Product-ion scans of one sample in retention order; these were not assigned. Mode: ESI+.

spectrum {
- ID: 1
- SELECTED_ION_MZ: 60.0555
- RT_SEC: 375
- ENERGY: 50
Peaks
* 43.029=242
* 60.056=999
}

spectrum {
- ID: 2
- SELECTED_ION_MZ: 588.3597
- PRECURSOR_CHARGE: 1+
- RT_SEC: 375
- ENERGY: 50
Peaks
* 70.065=141
* 168.188=90
* 228.418=999
* 307.481=104
}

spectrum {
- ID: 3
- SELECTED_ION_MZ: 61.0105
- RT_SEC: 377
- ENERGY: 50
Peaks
* 41.641=50
* 44.026=78
* 44.033=83
* 45.987=73
* 48.070=52
* 49.013=58
* 61.011=999
}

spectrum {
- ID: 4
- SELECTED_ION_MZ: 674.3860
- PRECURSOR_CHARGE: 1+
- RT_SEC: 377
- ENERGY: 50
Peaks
* 72.049=576
* 109.051=667
* 125.071=565
* 279.133=999
}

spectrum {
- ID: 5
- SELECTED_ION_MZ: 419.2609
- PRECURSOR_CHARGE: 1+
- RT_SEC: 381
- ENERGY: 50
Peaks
* 72.081=722
* 86.096=999
* 96.073=792
* 113.071=729
* 156.149=804
* 199.177=690
* 207.169=686
}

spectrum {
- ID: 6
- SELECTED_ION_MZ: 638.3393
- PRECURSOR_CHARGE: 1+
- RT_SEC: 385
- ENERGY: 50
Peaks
* 70.065=439
* 74.573=137
* 75.179=103
* 136.076=148
* 164.544=110
* 228.406=999
* 228.438=386
* 430.427=120
}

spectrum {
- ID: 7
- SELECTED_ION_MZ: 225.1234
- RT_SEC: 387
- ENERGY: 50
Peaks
* 56.049=345
* 65.088=299
* 69.070=310
* 70.065=460
* 84.044=999
* 84.081=286
* 86.097=860
* 98.060=428
* 111.055=463
* 163.061=314
* 165.101=327
* 225.125=697
}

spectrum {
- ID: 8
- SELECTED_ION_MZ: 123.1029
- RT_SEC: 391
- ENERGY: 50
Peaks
* 56.050=62
* 57.053=117
* 59.068=177
* 76.094=999
}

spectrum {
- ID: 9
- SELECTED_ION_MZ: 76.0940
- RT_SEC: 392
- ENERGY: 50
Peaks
* 57.052=29
* 58.065=54
* 59.068=999
* 60.067=170
* 76.094=813
}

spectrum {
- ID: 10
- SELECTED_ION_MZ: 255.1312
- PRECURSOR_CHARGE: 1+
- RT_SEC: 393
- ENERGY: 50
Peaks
* 70.065=999
* 86.097=660
* 110.095=330
* 142.048=779
* 255.133=858
}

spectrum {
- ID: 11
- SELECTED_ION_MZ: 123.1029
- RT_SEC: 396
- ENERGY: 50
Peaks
* 59.068=216
* 76.094=999
* 105.074=66
}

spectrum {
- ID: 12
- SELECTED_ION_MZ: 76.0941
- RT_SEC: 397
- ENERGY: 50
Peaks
* 58.065=23
* 59.068=999
* 60.067=133
* 76.094=777
}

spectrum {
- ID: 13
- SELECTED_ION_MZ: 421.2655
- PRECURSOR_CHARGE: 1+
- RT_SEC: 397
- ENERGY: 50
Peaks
* 53.055=944
* 156.133=905
* 218.229=973
* 360.748=999
}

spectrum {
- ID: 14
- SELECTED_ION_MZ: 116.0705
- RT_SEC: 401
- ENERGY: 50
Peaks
* 70.065=999
* 116.070=203
}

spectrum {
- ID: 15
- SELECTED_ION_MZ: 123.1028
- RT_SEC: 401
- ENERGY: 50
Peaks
* 57.053=28
* 59.068=212
* 76.094=999
* 123.103=21
}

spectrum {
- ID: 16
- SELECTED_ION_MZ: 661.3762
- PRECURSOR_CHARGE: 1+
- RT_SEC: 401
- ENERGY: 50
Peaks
* 70.065=370
* 228.424=999
* 463.001=151
* 471.289=195
}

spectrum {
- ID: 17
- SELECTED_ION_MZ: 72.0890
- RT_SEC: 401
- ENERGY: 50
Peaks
* 55.054=999
* 57.057=141
}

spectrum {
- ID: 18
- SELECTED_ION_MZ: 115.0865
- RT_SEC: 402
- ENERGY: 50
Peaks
* 70.065=999
* 115.086=61
}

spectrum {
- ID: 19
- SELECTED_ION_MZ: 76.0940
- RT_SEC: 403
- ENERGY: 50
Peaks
* 59.068=999
* 60.067=143
* 76.094=808
}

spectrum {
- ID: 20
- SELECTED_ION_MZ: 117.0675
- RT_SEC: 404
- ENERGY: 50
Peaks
* 70.065=279
* 71.068=999
* 72.081=61
}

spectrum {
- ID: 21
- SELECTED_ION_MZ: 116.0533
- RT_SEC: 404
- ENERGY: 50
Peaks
* 70.065=999
}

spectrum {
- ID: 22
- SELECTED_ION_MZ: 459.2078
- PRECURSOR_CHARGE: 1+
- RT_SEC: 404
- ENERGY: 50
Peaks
* 53.078=221
* 70.065=999
* 116.071=309
* 331.077=257
}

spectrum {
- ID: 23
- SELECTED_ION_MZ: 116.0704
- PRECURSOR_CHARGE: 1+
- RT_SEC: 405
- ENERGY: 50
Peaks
* 70.065=999
* 116.070=208
}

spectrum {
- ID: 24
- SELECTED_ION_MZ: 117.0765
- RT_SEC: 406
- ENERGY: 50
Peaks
* 70.065=282
* 71.068=999
* 117.074=278
}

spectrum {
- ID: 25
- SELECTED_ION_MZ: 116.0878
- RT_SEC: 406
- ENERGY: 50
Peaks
* 70.065=999
}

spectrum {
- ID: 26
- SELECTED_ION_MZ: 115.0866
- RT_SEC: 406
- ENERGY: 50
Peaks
* 70.065=999
}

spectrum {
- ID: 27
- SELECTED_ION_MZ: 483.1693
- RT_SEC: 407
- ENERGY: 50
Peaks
* 70.065=345
* 110.071=999
* 111.910=330
* 229.848=264
* 350.868=268
* 350.926=271
}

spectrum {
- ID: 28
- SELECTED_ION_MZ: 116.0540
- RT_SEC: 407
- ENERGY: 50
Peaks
* 70.065=999
}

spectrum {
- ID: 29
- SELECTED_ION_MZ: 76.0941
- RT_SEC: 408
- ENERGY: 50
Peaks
* 46.407=30
* 59.068=999
* 60.067=135
* 64.207=29
* 76.094=825
}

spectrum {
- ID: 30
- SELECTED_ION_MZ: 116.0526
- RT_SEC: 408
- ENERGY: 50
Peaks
* 70.065=999
}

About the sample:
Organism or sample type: Escherichia coli
Instrument: Thermo Orbitrap Exploris 240
Sample: material: culture supernatant; time: 4 h; strain: clinical isolate; dose: 4x MIC
Title: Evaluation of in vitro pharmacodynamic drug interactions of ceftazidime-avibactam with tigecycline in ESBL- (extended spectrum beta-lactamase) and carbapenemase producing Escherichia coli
